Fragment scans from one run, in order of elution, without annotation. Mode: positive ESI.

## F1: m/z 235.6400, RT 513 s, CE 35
"m/z (Th)","Relative intensity [%]"
"218.131","4"
"216.191","6"
"208.140","3"
"207.173","10"
"189.920","7"
"188.924","17"
"180.124","6"
"179.080","100"
"166.137","4"
"162.912","6"
"162.143","4"
"144.997","8"
"123.052","2"
"109.979","3"

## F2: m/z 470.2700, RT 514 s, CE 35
"m/z (Th)","Relative intensity [%]"
"460.922","13"
"452.266","100"
"434.316","48"
"429.002","9"
"416.356","9"
"396.358","6"
"383.356","14"
"380.443","6"
"378.331","11"
"350.192","5"
"344.277","13"
"314.247","11"
"291.179","14"
"234.129","9"

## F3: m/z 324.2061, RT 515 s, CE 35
"m/z (Th)","Relative intensity [%]"
"268.255","100"
"212.176","3"

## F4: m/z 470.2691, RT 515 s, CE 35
"m/z (Th)","Relative intensity [%]"
"457.970","7"
"452.371","100"
"434.322","60"
"416.388","9"
"401.349","6"
"396.214","7"
"383.376","10"
"378.263","16"
"332.217","17"
"308.283","8"
"291.299","7"
"272.054","14"
"254.062","6"
"232.075","22"

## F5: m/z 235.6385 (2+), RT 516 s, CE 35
"m/z (Th)","Relative intensity [%]"
"316.821","2"
"308.401","11"
"290.380","2"
"227.392","2"
"226.652","100"
"217.525","31"
"193.841","3"
"188.972","8"
"180.029","2"
"179.110","37"
"166.298","2"
"154.432","3"
"145.775","2"
"144.819","3"

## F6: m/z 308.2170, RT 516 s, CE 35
"m/z (Th)","Relative intensity [%]"
"299.315","7"
"290.185","100"
"272.247","51"
"254.257","4"
"239.130","7"
"234.172","12"
"221.132","3"
"216.223","4"
"203.144","9"
"188.191","8"
"184.995","4"
"170.128","3"
"146.119","3"
"129.087","8"

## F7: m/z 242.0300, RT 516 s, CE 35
"m/z (Th)","Relative intensity [%]"
"230.197","4"
"225.102","3"
"224.192","4"
"223.031","7"
"214.009","1"
"213.086","3"
"203.845","1"
"200.903","100"
"198.146","2"
"197.177","2"
"182.878","3"
"177.976","3"
"172.970","2"
"172.084","3"

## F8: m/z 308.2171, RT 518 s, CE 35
"m/z (Th)","Relative intensity [%]"
"298.892","28"
"297.255","4"
"290.268","100"
"272.264","56"
"254.115","14"
"239.202","6"
"234.219","13"
"221.143","7"
"219.180","4"
"216.113","11"
"203.076","13"
"188.161","6"
"185.194","4"
"129.115","6"

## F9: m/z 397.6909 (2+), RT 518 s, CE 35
"m/z (Th)","Relative intensity [%]"
"632.413","15"
"614.421","8"
"596.445","6"
"470.477","12"
"469.833","5"
"439.139","5"
"388.800","100"
"379.802","52"
"316.684","10"
"307.725","34"
"298.793","8"
"291.991","3"
"235.577","4"
"144.807","4"

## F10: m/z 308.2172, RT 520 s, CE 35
"m/z (Th)","Relative intensity [%]"
"298.828","24"
"291.295","3"
"290.279","100"
"272.264","66"
"239.208","9"
"234.171","15"
"221.091","6"
"216.158","6"
"203.153","12"
"200.129","2"
"185.146","12"
"182.194","3"
"170.138","5"
"129.024","8"

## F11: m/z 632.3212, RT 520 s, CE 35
"m/z (Th)","Relative intensity [%]"
"614.305","82"
"596.430","100"
"582.888","9"
"545.573","6"
"542.558","12"
"530.168","7"
"494.202","6"
"470.463","7"
"452.074","21"
"394.228","7"
"381.157","9"
"350.751","20"
"272.236","8"
"232.217","11"

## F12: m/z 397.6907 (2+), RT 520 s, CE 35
"m/z (Th)","Relative intensity [%]"
"614.464","15"
"486.268","8"
"471.297","4"
"470.382","18"
"434.250","11"
"388.868","100"
"379.692","51"
"373.751","15"
"370.774","7"
"356.159","7"
"352.014","15"
"316.568","5"
"308.030","38"
"298.843","11"

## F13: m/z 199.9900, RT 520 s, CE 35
"m/z (Th)","Relative intensity [%]"
"182.163","2"
"169.060","1"
"158.832","100"

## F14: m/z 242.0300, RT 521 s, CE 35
"m/z (Th)","Relative intensity [%]"
"236.863","4"
"235.943","4"
"233.140","3"
"225.003","3"
"223.247","6"
"222.154","2"
"218.888","4"
"200.851","100"
"199.115","1"
"198.141","3"
"196.092","2"
"184.146","1"
"156.119","2"
"135.101","2"

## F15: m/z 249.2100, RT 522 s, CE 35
"m/z (Th)","Relative intensity [%]"
"237.240","4"
"230.974","7"
"220.822","9"
"208.995","2"
"208.170","1"
"203.054","4"
"193.045","4"
"175.052","11"
"172.882","100"
"161.195","1"
"158.887","13"
"100.927","5"

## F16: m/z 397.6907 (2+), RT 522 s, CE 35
"m/z (Th)","Relative intensity [%]"
"632.478","8"
"614.371","10"
"470.467","11"
"389.408","10"
"388.715","100"
"385.430","6"
"379.878","40"
"379.175","7"
"370.747","7"
"356.158","8"
"316.695","10"
"310.070","8"
"307.771","14"
"298.702","16"

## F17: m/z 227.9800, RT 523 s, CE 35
"m/z (Th)","Relative intensity [%]"
"210.206","2"
"209.254","3"
"197.990","2"
"193.238","1"
"186.932","100"

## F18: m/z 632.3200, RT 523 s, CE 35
"m/z (Th)","Relative intensity [%]"
"614.445","100"
"596.266","49"
"578.278","33"
"556.177","12"
"545.364","14"
"543.729","12"
"527.191","12"
"509.305","11"
"494.307","36"
"470.321","22"
"420.415","13"
"396.456","10"
"378.196","14"
"376.405","19"

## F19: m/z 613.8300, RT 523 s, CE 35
"m/z (Th)","Relative intensity [%]"
"603.105","100"
"555.534","82"
"470.530","26"
"408.173","29"

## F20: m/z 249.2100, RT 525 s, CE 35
"m/z (Th)","Relative intensity [%]"
"237.140","5"
"234.979","2"
"230.945","10"
"208.867","3"
"204.877","4"
"202.933","6"
"192.949","4"
"177.085","5"
"174.808","11"
"172.892","100"
"158.967","8"
"132.922","2"
"116.850","10"
"114.911","25"

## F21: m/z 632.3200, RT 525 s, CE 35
"m/z (Th)","Relative intensity [%]"
"614.485","100"
"606.737","11"
"596.328","42"
"578.267","20"
"540.430","11"
"527.315","15"
"501.408","5"
"494.420","19"
"476.184","14"
"470.184","13"
"434.512","15"
"399.174","9"
"394.475","20"
"378.319","9"

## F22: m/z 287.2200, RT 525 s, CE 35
"m/z (Th)","Relative intensity [%]"
"280.704","15"
"277.829","90"
"275.203","11"
"271.776","26"
"268.964","30"
"266.920","14"
"258.846","9"
"245.827","100"
"242.940","10"
"224.938","6"
"223.114","9"
"213.200","9"
"199.042","10"
"146.892","13"

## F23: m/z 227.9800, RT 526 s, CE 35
"m/z (Th)","Relative intensity [%]"
"217.782","2"
"211.199","2"
"210.015","6"
"209.178","7"
"191.080","2"
"186.882","100"
"129.988","1"
"129.018","2"

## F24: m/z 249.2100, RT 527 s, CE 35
"m/z (Th)","Relative intensity [%]"
"243.160","3"
"234.159","2"
"231.129","8"
"221.971","2"
"206.806","1"
"203.064","3"
"175.129","3"
"172.959","100"
"158.968","8"
"117.021","5"

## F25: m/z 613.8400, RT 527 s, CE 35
"m/z (Th)","Relative intensity [%]"
"604.429","40"
"596.128","100"
"585.521","46"
"578.475","33"
"577.322","67"
"576.656","21"
"568.049","73"
"566.879","84"
"549.363","100"
"506.828","31"
"470.481","19"
"411.667","39"
"195.146","14"

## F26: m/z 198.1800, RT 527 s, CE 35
"m/z (Th)","Relative intensity [%]"
"192.198","81"
"156.943","58"
"128.126","25"
"123.999","71"
"121.007","14"
"114.143","19"
"107.046","43"
"99.977","59"
"97.098","58"
"93.036","8"
"85.104","23"
"83.950","17"
"83.010","100"
"70.901","10"

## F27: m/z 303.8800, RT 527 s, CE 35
"m/z (Th)","Relative intensity [%]"
"291.908","3"
"287.098","4"
"282.834","2"
"280.872","20"
"262.845","100"
"260.998","2"
"257.861","3"
"257.158","7"
"245.299","5"
"240.183","3"
"225.104","3"
"222.058","2"
"218.856","8"
"214.137","3"

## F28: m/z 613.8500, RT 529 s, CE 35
"m/z (Th)","Relative intensity [%]"
"603.239","100"
"596.382","14"
"578.792","6"
"578.154","6"
"576.056","18"
"552.740","8"
"507.952","4"
"488.112","16"
"485.563","6"
"434.882","6"
"395.177","14"
"362.210","5"
"356.362","9"
"271.182","6"

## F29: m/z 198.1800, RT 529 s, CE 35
"m/z (Th)","Relative intensity [%]"
"180.177","33"
"156.905","48"
"135.002","23"
"120.893","42"
"113.983","26"
"110.899","17"
"107.104","15"
"99.908","15"
"96.896","100"
"94.978","45"
"92.979","24"
"82.987","75"
"81.057","26"
"68.960","28"

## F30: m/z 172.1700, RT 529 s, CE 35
"m/z (Th)","Relative intensity [%]"
"163.886","10"
"155.015","4"
"153.969","10"
"148.930","4"
"143.828","2"
"130.921","100"
"123.871","2"
"113.096","4"
"103.080","7"

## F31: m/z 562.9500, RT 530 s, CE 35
"m/z (Th)","Relative intensity [%]"
"545.125","100"
"524.183","18"
"513.579","56"
"501.495","12"
"467.187","13"
"417.512","42"
"381.972","59"
"320.872","17"
"215.112","8"

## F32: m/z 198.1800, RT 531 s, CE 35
"m/z (Th)","Relative intensity [%]"
"186.054","10"
"163.134","46"
"156.846","100"
"140.983","13"
"127.997","33"
"124.879","13"
"121.055","48"
"110.913","34"
"106.928","28"
"99.995","35"
"96.959","76"
"95.974","13"
"95.023","12"
"82.976","75"

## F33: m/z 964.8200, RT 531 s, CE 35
"m/z (Th)","Relative intensity [%]"
"350.485","100"

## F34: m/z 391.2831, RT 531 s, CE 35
"m/z (Th)","Relative intensity [%]"
"383.777","8"
"383.099","32"
"380.734","19"
"345.810","4"
"280.123","29"
"279.133","33"
"260.026","5"
"254.101","3"
"167.895","16"
"166.893","11"
"149.864","21"
"148.890","100"
"121.154","3"
"112.002","4"

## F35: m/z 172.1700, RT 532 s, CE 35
"m/z (Th)","Relative intensity [%]"
"154.910","10"
"153.869","7"
"130.895","100"
"125.880","4"
"112.930","5"
"85.988","2"
"80.996","2"

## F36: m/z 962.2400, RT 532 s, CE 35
"m/z (Th)","Relative intensity [%]"
"889.591","100"
"876.607","58"

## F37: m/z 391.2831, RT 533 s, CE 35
"m/z (Th)","Relative intensity [%]"
"383.464","14"
"379.896","40"
"379.266","11"
"376.357","10"
"360.770","11"
"332.916","15"
"291.344","30"
"279.819","54"
"278.958","58"
"232.791","9"
"166.957","56"
"149.973","52"
"148.936","100"
"120.950","10"

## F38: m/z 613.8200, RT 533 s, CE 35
"m/z (Th)","Relative intensity [%]"
"596.330","34"
"595.046","33"
"578.507","25"
"577.728","82"
"576.852","63"
"529.233","34"
"494.320","34"
"491.450","81"
"470.566","32"
"452.688","37"
"424.116","100"
"398.415","84"
"308.184","39"

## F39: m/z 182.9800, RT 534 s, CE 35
"m/z (Th)","Relative intensity [%]"
"164.966","1"
"141.835","100"

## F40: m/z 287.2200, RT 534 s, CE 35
"m/z (Th)","Relative intensity [%]"
"277.836","31"
"274.921","34"
"268.892","100"
"251.932","51"
"246.031","29"
"242.734","96"
"235.209","40"
"229.196","20"
"225.063","34"
"223.112","16"
"198.958","12"
"195.162","27"
"174.797","19"
"145.069","83"

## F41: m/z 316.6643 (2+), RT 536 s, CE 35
"m/z (Th)","Relative intensity [%]"
"470.359","26"
"452.280","16"
"358.926","2"
"308.235","7"
"307.577","100"
"304.917","3"
"298.706","36"
"292.066","2"
"270.948","2"
"270.065","2"
"235.612","7"
"232.768","6"
"226.584","3"
"144.946","5"

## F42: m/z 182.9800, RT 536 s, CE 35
"m/z (Th)","Relative intensity [%]"
"165.099","2"
"159.804","3"
"141.834","100"

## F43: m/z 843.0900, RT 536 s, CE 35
"m/z (Th)","Relative intensity [%]"
"835.256","100"
"824.990","55"
"807.088","53"
"706.787","72"
"700.534","58"
"672.097","94"
"640.362","17"
"638.458","20"
"585.846","14"
"494.791","28"

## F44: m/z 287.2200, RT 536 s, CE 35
"m/z (Th)","Relative intensity [%]"
"255.033","64"
"248.064","100"
"240.935","48"
"224.952","42"
"213.166","26"
"198.877","30"
"180.805","18"
"172.828","53"
"139.970","40"

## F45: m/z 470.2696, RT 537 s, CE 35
"m/z (Th)","Relative intensity [%]"
"452.383","100"
"434.404","54"
"416.284","12"
"396.386","11"
"383.209","7"
"365.237","8"
"350.418","9"
"344.323","9"
"332.230","26"
"291.320","9"
"272.220","17"
"234.120","7"
"232.157","17"
"216.161","7"

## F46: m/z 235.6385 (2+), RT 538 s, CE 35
"m/z (Th)","Relative intensity [%]"
"308.419","5"
"290.292","2"
"227.566","2"
"226.685","100"
"218.374","2"
"217.486","24"
"207.447","5"
"200.172","4"
"193.831","8"
"189.040","5"
"180.221","6"
"179.004","54"
"166.129","2"
"163.103","2"

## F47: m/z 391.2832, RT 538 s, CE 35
"m/z (Th)","Relative intensity [%]"
"386.836","20"
"377.287","39"
"375.108","47"
"369.975","19"
"361.056","10"
"343.762","15"
"319.150","7"
"280.003","51"
"278.941","8"
"203.893","5"
"167.883","33"
"166.978","77"
"149.880","54"
"148.950","100"

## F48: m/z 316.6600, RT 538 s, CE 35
"m/z (Th)","Relative intensity [%]"
"313.328","1"
"310.105","2"
"308.369","8"
"307.695","100"
"303.326","2"
"301.325","2"
"298.736","33"
"276.070","2"
"274.989","3"
"162.946","4"
"144.981","2"

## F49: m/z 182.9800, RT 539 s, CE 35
"m/z (Th)","Relative intensity [%]"
"165.149","2"
"159.627","2"
"141.832","100"

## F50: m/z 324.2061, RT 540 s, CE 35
"m/z (Th)","Relative intensity [%]"
"268.208","100"
"212.051","3"

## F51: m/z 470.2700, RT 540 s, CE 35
"m/z (Th)","Relative intensity [%]"
"452.338","100"
"434.239","100"
"416.286","13"
"396.286","9"
"383.311","14"
"360.328","8"
"356.368","8"
"344.195","18"
"338.082","9"
"332.354","15"
"291.329","9"
"234.191","13"
"232.117","25"
"185.095","8"

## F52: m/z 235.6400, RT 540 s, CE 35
"m/z (Th)","Relative intensity [%]"
"218.223","3"
"212.215","3"
"206.818","14"
"200.004","7"
"198.782","2"
"193.878","9"
"190.880","3"
"190.098","11"
"189.000","23"
"180.021","24"
"179.102","100"
"166.086","4"
"162.033","4"
"123.032","2"

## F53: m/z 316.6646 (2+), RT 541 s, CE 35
"m/z (Th)","Relative intensity [%]"
"485.242","3"
"470.382","16"
"452.424","10"
"409.415","2"
"388.400","2"
"329.773","2"
"308.273","8"
"307.641","100"
"298.601","25"
"289.787","3"
"268.707","2"
"235.486","11"
"226.608","10"
"144.741","4"

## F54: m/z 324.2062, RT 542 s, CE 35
"m/z (Th)","Relative intensity [%]"
"268.167","100"
"212.048","2"

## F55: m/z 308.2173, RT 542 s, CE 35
"m/z (Th)","Relative intensity [%]"
"298.794","25"
"291.332","7"
"290.241","100"
"272.262","57"
"261.274","5"
"254.224","7"
"239.128","19"
"234.128","16"
"216.185","10"
"203.107","10"
"200.057","4"
"188.208","11"
"184.995","4"
"129.070","5"

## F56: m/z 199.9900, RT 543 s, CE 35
"m/z (Th)","Relative intensity [%]"
"190.854","2"
"182.124","6"
"158.907","100"
"126.116","1"

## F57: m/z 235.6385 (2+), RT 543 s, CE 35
"m/z (Th)","Relative intensity [%]"
"308.273","17"
"290.349","3"
"226.597","100"
"218.161","4"
"217.403","25"
"206.083","3"
"194.822","4"
"193.992","12"
"193.001","2"
"188.935","12"
"180.231","4"
"179.107","79"
"162.520","3"
"144.982","3"

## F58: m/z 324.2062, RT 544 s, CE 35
"m/z (Th)","Relative intensity [%]"
"268.152","100"
"212.164","2"

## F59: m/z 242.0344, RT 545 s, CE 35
"m/z (Th)","Relative intensity [%]"
"232.857","5"
"224.988","4"
"224.129","2"
"213.910","4"
"200.838","100"
"183.131","2"

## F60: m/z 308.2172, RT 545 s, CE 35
"m/z (Th)","Relative intensity [%]"
"299.320","13"
"291.253","4"
"290.221","100"
"272.231","58"
"267.930","5"
"254.207","11"
"239.267","11"
"234.200","11"
"216.242","6"
"203.134","8"
"188.056","6"
"185.131","9"
"146.187","7"
"129.071","7"

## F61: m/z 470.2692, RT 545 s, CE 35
"m/z (Th)","Relative intensity [%]"
"453.237","11"
"452.237","100"
"447.197","25"
"441.081","19"
"434.433","91"
"396.129","18"
"378.359","21"
"350.334","12"
"332.267","20"
"314.218","15"
"308.165","25"
"291.301","13"
"232.181","57"
"188.081","11"

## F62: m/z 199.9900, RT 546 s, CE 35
"m/z (Th)","Relative intensity [%]"
"191.155","9"
"182.047","13"
"179.146","1"
"176.868","1"
"171.124","1"
"158.886","100"
"154.181","2"
"98.103","1"

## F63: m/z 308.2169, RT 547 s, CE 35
"m/z (Th)","Relative intensity [%]"
"298.745","20"
"295.333","3"
"291.219","5"
"290.212","100"
"272.275","63"
"267.179","7"
"254.242","9"
"234.252","12"
"216.237","9"
"203.196","14"
"197.915","3"
"188.129","7"
"185.170","7"
"170.153","5"

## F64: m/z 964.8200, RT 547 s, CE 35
"m/z (Th)","Relative intensity [%]"
"945.671","95"
"537.572","100"
"364.976","51"

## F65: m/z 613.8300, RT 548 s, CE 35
"m/z (Th)","Relative intensity [%]"
"601.180","71"
"599.431","100"
"578.991","36"
"574.725","33"
"542.538","26"
"505.211","16"
"500.283","10"
"483.661","30"
"450.292","49"
"342.143","10"

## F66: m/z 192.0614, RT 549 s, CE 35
"m/z (Th)","Relative intensity [%]"
"175.036","8"
"174.218","5"
"163.914","45"
"156.086","100"
"150.916","71"
"149.826","8"
"147.048","5"
"146.180","17"
"132.861","15"
"121.841","4"
"119.931","23"

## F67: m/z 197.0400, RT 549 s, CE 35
"m/z (Th)","Relative intensity [%]"
"189.036","2"
"187.991","13"
"184.847","13"
"180.148","4"
"178.938","8"
"176.138","14"
"170.119","3"
"169.053","27"
"155.989","6"
"154.946","5"
"150.850","100"
"141.070","5"
"96.927","2"
"72.013","6"

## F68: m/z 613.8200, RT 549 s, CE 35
"m/z (Th)","Relative intensity [%]"
"606.053","69"
"602.805","57"
"596.333","48"
"582.982","83"
"567.746","100"
"499.290","28"
"470.236","32"
"459.256","29"
"442.453","84"
"434.142","20"
"416.505","58"
"378.115","63"
"350.257","91"
"291.161","40"

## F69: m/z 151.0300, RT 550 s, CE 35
"m/z (Th)","Relative intensity [%]"
"139.287","2"
"130.419","6"
"127.780","8"
"109.872","100"

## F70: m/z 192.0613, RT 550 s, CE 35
"m/z (Th)","Relative intensity [%]"
"188.132","6"
"182.993","6"
"180.894","15"
"180.116","37"
"174.126","4"
"171.125","19"
"163.956","36"
"163.004","11"
"161.836","3"
"155.111","14"
"151.080","100"
"150.049","13"
"146.924","3"
"136.066","7"

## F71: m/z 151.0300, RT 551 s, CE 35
"m/z (Th)","Relative intensity [%]"
"124.926","53"
"105.067","77"
"88.989","100"

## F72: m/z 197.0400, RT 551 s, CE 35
"m/z (Th)","Relative intensity [%]"
"191.132","3"
"180.057","5"
"179.106","9"
"175.891","12"
"169.125","9"
"161.071","2"
"155.949","8"
"152.169","2"
"150.844","100"
"140.083","1"
"138.140","1"
"135.035","1"
"118.883","2"
"71.922","3"

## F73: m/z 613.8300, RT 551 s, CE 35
"m/z (Th)","Relative intensity [%]"
"596.648","45"
"594.198","82"
"570.367","100"
"567.819","24"
"567.099","48"
"527.270","72"
"235.857","31"

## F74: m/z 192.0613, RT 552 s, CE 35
"m/z (Th)","Relative intensity [%]"
"180.001","16"
"175.035","2"
"168.908","6"
"163.970","49"
"155.939","10"
"150.867","100"
"147.947","7"
"141.040","6"
"135.836","12"
"119.928","3"
"117.008","5"

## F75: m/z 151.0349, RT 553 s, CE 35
"m/z (Th)","Relative intensity [%]"
"139.307","4"
"130.397","7"
"127.803","10"
"109.852","100"

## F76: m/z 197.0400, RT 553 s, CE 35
"m/z (Th)","Relative intensity [%]"
"179.076","2"
"177.985","1"
"173.963","3"
"169.130","3"
"155.947","3"
"155.016","3"
"150.845","100"

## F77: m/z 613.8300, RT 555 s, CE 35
"m/z (Th)","Relative intensity [%]"
"608.433","16"
"596.705","33"
"590.627","31"
"585.235","52"
"584.154","27"
"567.884","100"
"566.980","50"
"540.308","7"
"510.034","9"
"499.577","8"
"476.215","12"
"452.524","10"
"396.110","9"
"364.219","7"

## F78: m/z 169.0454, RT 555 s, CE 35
"m/z (Th)","Relative intensity [%]"
"148.097","2"
"127.966","100"

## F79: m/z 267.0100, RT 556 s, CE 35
"m/z (Th)","Relative intensity [%]"
"243.681","15"
"225.867","100"

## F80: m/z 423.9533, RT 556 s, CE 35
"m/z (Th)","Relative intensity [%]"
"405.228","2"
"400.450","14"
"397.313","2"
"382.923","100"
"310.060","2"
"309.217","1"

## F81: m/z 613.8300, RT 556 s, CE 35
"m/z (Th)","Relative intensity [%]"
"596.494","7"
"593.490","5"
"592.673","3"
"586.991","5"
"585.410","28"
"584.125","21"
"567.938","80"
"567.017","100"
"530.582","3"
"526.903","4"
"516.777","6"
"510.215","2"
"500.273","3"
"498.882","5"

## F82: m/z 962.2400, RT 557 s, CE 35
"m/z (Th)","Relative intensity [%]"
"949.426","100"
"799.742","41"
"488.940","46"

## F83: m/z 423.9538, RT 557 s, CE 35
"m/z (Th)","Relative intensity [%]"
"401.038","4"
"400.401","11"
"399.770","2"
"382.974","100"
"327.973","2"
"311.012","2"
"309.982","2"
"309.062","2"

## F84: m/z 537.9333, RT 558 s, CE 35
"m/z (Th)","Relative intensity [%]"
"523.538","6"
"520.245","7"
"510.090","32"
"502.135","5"
"497.082","14"
"496.247","13"
"495.529","5"
"493.267","19"
"491.861","100"
"479.307","6"
"463.797","5"
"432.741","5"
"424.257","4"
"393.320","10"

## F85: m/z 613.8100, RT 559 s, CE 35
"m/z (Th)","Relative intensity [%]"
"596.339","5"
"585.770","2"
"585.143","21"
"584.049","13"
"567.931","100"
"566.837","73"
"499.831","6"
"498.174","3"
"482.319","1"
"385.049","4"

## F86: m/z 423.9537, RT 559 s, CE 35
"m/z (Th)","Relative intensity [%]"
"413.009","1"
"401.408","13"
"388.754","1"
"383.820","100"
"379.317","4"
"353.051","3"
"351.036","1"
"328.853","3"
"311.134","6"

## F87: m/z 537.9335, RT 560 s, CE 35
"m/z (Th)","Relative intensity [%]"
"536.155","9"
"525.975","10"
"522.146","32"
"514.306","7"
"509.618","34"
"496.871","32"
"494.860","11"
"493.229","49"
"492.065","100"
"491.175","6"
"466.415","13"
"465.125","7"
"443.106","7"
"425.068","6"

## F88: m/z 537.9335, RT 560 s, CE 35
"m/z (Th)","Relative intensity [%]"
"530.802","8"
"525.513","9"
"512.017","32"
"498.499","6"
"495.040","9"
"494.075","100"
"493.282","20"
"484.885","7"
"474.877","5"
"469.132","5"
"467.744","12"
"427.177","22"
"426.144","20"
"297.171","5"

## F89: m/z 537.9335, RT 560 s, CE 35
"m/z (Th)","Relative intensity [%]"
"524.837","14"
"523.152","6"
"515.275","5"
"510.715","52"
"502.662","8"
"497.915","24"
"494.019","9"
"493.120","100"
"492.499","15"
"466.919","7"
"446.260","8"
"442.134","4"
"424.909","28"
"383.125","4"

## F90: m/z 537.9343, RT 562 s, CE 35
"m/z (Th)","Relative intensity [%]"
"529.187","3"
"526.567","4"
"517.825","4"
"511.721","5"
"510.964","35"
"509.929","4"
"497.294","3"
"494.061","8"
"493.020","100"
"481.971","2"
"466.917","4"
"450.880","5"
"425.029","21"
"424.086","4"

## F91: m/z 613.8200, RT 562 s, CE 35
"m/z (Th)","Relative intensity [%]"
"596.280","2"
"586.406","2"
"585.337","22"
"584.287","30"
"583.253","4"
"567.969","95"
"566.831","100"
"557.641","2"
"540.056","1"
"500.081","3"

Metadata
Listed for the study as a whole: food metagenome, blank sample
MS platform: LTQ-FT (Thermo Fisher Scientific)
This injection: organism: food metagenome; food: Bread
Dataset: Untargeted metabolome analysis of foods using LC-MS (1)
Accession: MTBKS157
